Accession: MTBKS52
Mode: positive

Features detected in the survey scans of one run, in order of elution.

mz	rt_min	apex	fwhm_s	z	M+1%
153.037	0.70	2.8e1	3	-	-
157.031	0.70	1.6e1	3	-	-
598.851	0.70	1.4e1	3	-	-
141.961	0.71	7.0e1	3	-	-
613.875	0.71	6.8e1	4	-	-
110.264	0.71	5.9e1	3	-	-
441.872	0.71	5.6e1	4	-	-
496.908	0.71	5.5e1	4	-	-
528.884	0.71	5.3e1	3	-	-
301.898	0.71	4.4e1	4	-	-
482.861	0.71	4.1e1	3	-	-
754.860	0.71	4.0e1	4	-	-
870.818	0.71	3.2e1	2	-	-
585.892	0.71	3.2e1	3	-	-
130.018	0.71	3.0e1	3	-	-
110.309	0.71	2.6e1	2	-	-
170.067	0.71	2.1e1	3	-	-
145.941	0.71	1.9e1	3	-	-
156.012	0.71	1.8e1	5	-	-
476.779	0.71	1.3e1	3	-	-
957.798	0.71	1.2e1	2	-	-
215.915	0.72	5.6e1	3	-	-
100.025	0.72	4.9e1	4	-	-
445.837	0.72	4.4e1	4	-	-
116.987	0.72	4.4e1	4	-	-
132.998	0.72	4.2e1	4	-	-
298.940	0.72	3.8e1	4	-	-
123.042	0.72	3.6e1	5	-	-
726.861	0.72	3.2e1	3	-	-
152.039	0.72	3.0e1	4	-	-
244.874	0.72	2.8e1	3	-	-
263.931	0.72	2.7e1	3	-	-
758.836	0.72	2.4e1	3	-	-
468.911	0.72	1.9e1	3	-	-
117.947	0.73	3.7e1	5	-	-
224.904	0.74	2.7e1	3	-	-
113.967	0.74	2.6e1	4	-	-
149.949	0.74	2.6e1	4	-	-
1114.493	0.78	6.0e1	2	-	-
990.491	0.80	6.5e1	4	-	-
566.715	0.84	4.7e1	3	-	-
350.778	0.84	3.7e1	3	-	-
120.065	0.85	5.5e1	3	-	-
149.065	0.85	6.0e1	3	-	-
261.036	0.85	2.4e1	3	-	-
203.055	0.86	7.2e1	3	-	-
298.995	0.86	5.4e1	4	-	-
252.974	0.86	4.8e1	3	-	-
118.086	0.87	4.3e1	2	-	-
202.953	0.87	1.9e1	3	-	-
177.060	0.88	3.5e1	3	-	-
427.089	0.92	4.6e1	3	-	-
204.081	0.92	2.1e1	4	-	-
558.074	0.93	5.7e1	4	-	-
432.172	0.93	3.3e1	3	-	-
489.192	0.94	6.4e1	5	-	-
265.022	0.94	6.1e1	5	-	-
136.063	0.94	5.5e1	2	-	-
264.022	0.94	4.9e1	5	-	-
152.058	0.94	3.1e1	3	-	-
428.043	0.94	2.9e1	4	-	-
115.040	0.94	2.5e1	4	-	-
396.037	0.95	6.6e1	3	-	-
836.130	0.95	5.7e1	4	-	-
275.988	0.95	5.0e1	5	-	-
414.054	0.95	3.3e1	2	-	-
189.036	0.95	2.5e1	6	-	-
805.173	0.96	4.3e1	4	-	-
482.027	0.96	3.1e1	4	-	-
897.079	0.97	3.3e1	4	-	-
499.103	0.97	3.1e1	2	-	-
518.000	0.97	2.6e1	4	-	-
265.014	0.98	4.8e1	6	-	-
174.892	0.99	3.9e1	6	-	-
652.926	0.99	2.1e1	3	-	-
210.937	1.00	3.1e1	6	-	-
455.098	1.00	2.2e1	4	-	-
105.109	1.00	1.5e1	6	-	-
325.044	1.00	1.5e1	5	-	-
495.023	1.01	3.8e1	5	-	-
138.058	1.01	2.3e1	6	-	-
590.993	1.01	1.6e1	5	-	-
105.113	1.01	1.4e1	12	-	-
366.103	1.03	2.2e1	5	-	-
102.058	1.04	1.6e1	7	-	-
613.159	1.05	3.3e1	9	-	-
463.057	1.05	2.5e1	6	-	-
314.973	1.05	2.3e1	6	-	-
138.053	1.05	2.0e1	6	-	-
219.026	1.06	1.3e1	10	-	-
134.044	1.07	2.7e1	2	-	-
141.955	1.07	1.9e1	7	-	-
145.046	1.07	1.7e1	5	-	-
275.993	1.09	2.6e1	7	-	-
157.009	1.09	2.4e1	4	-	-
227.017	1.10	3.2e1	7	-	-
113.965	1.10	2.0e1	7	-	-
277.034	1.11	5.0e1	4	-	-
143.035	1.12	2.0e1	12	-	-
334.968	1.12	1.5e1	5	-	-
139.036	1.12	1.7e1	4	-	-
158.957	1.12	1.6e1	5	-	-
229.967	1.12	1.3e1	5	-	-
169.015	1.13	4.6e1	10	-	-
127.042	1.14	2.0e1	15	-	-
277.029	1.15	4.6e1	5	-	-
205.950	1.15	2.7e1	5	-	-
613.150	1.17	1.6e1	5	-	-
396.032	1.18	1.7e1	5	-	-
128.952	1.19	2.9e1	12	-	-
113.969	1.19	2.6e1	5	-	-
115.039	1.19	1.7e1	5	-	-
259.959	1.20	1.3e1	5	-	-
141.958	1.21	3.2e1	14	-	-
113.023	1.21	1.6e1	10	-	-
396.039	1.23	2.4e1	4	-	-
348.060	1.23	1.5e1	2	-	-
169.019	1.24	2.7e1	4	-	-
147.073	1.25	1.3e1	4	-	-
130.051	1.27	3.5e1	10	-	-
158.965	1.27	2.8e1	4	-	-
127.036	1.27	1.4e1	7	-	-
202.949	1.29	1.2e1	3	-	-
145.966	1.30	2.1e1	4	-	-
152.056	1.31	3.6e1	5	-	-
189.039	1.31	2.3e1	9	-	-
115.039	1.31	2.2e1	3	-	-
305.985	1.31	1.4e1	4	-	-
161.092	1.32	6.5e1	2	-	-
217.129	1.32	6.4e1	2	-	-
136.060	1.32	4.1e1	3	-	-
386.027	1.32	3.6e1	4	-	-
275.995	1.32	2.2e1	6	-	-
307.086	1.32	1.6e1	5	-	-
124.037	1.33	2.4e1	3	-	-
114.074	1.33	1.3e1	5	-	-
402.002	1.33	1.2e1	3	-	-
118.084	1.35	1.5e1	3	-	-
128.955	1.37	3.0e1	4	-	-
130.968	1.37	2.3e1	13	-	-
143.958	1.37	1.4e1	4	-	-
113.964	1.38	2.9e1	7	-	-
230.991	1.42	2.4e1	4	-	-
419.963	1.44	2.3e1	4	-	-
104.109	1.45	3.2e1	11	-	-
148.064	1.45	2.8e1	4	-	-
307.081	1.45	2.5e1	8	-	-
419.974	1.45	1.9e1	4	-	-
589.076	1.46	1.2e1	4	-	-
449.972	1.48	7.2e1	6	-	-
141.016	1.48	3.9e1	5	-	-
462.972	1.48	3.1e1	5	-	-
461.967	1.48	2.1e1	5	-	-
125.024	1.49	4.6e1	7	-	-
222.062	1.50	5.5e1	6	-	-
381.076	1.51	4.1e1	6	-	-
450.978	1.51	3.6e1	7	-	-
113.968	1.51	2.1e1	6	-	-
123.007	1.51	1.7e1	2	-	-
454.977	1.51	1.2e1	4	-	-
227.018	1.51	4.7e1	4	-	-
157.012	1.51	4.7e1	11	-	-
228.043	1.51	2.2e1	4	-	-
143.034	1.52	4.7e1	10	-	-
335.944	1.52	4.2e1	5	-	-
104.104	1.52	2.5e1	6	-	-
307.086	1.52	1.8e1	5	-	-
175.023	1.53	2.9e1	10	-	-
347.953	1.53	1.6e1	5	-	-
431.957	1.54	1.6e1	3	-	-
163.094	1.54	1.3e1	6	-	-
157.015	1.55	4.7e1	6	-	-
130.052	1.55	2.2e1	10	-	-
440.986	1.56	2.8e1	4	-	-
113.963	1.56	2.1e1	4	-	-
229.149	1.57	2.8e1	5	-	-
307.079	1.58	1.9e1	3	-	-
158.962	1.59	4.5e1	6	-	-
201.957	1.59	2.8e1	3	-	-
229.155	1.60	3.5e1	5	-	-
143.957	1.62	3.0e1	7	-	-
114.972	1.63	1.4e1	5	-	-
185.006	1.64	1.3e1	5	-	-
117.936	1.66	1.8e1	5	-	-
130.049	1.67	3.7e1	10	-	-
337.093	1.67	7.0e1	8	-	-
275.993	1.67	1.2e1	6	-	-
228.966	1.68	3.8e1	7	-	-
130.964	1.69	2.6e1	10	-	-
256.135	1.73	2.0e1	4	-	-
127.039	1.73	1.4e1	6	-	-
145.928	1.73	1.3e1	5	-	-
111.014	1.75	1.2e1	7	-	-
170.080	1.76	4.0e1	6	-	-
143.960	1.77	2.0e1	7	-	-
121.065	1.78	4.9e1	4	-	-
128.951	1.78	3.5e1	17	-	-
114.075	1.78	1.3e1	4	-	-
172.062	1.78	1.2e1	5	-	-
385.081	1.79	4.8e1	3	-	-
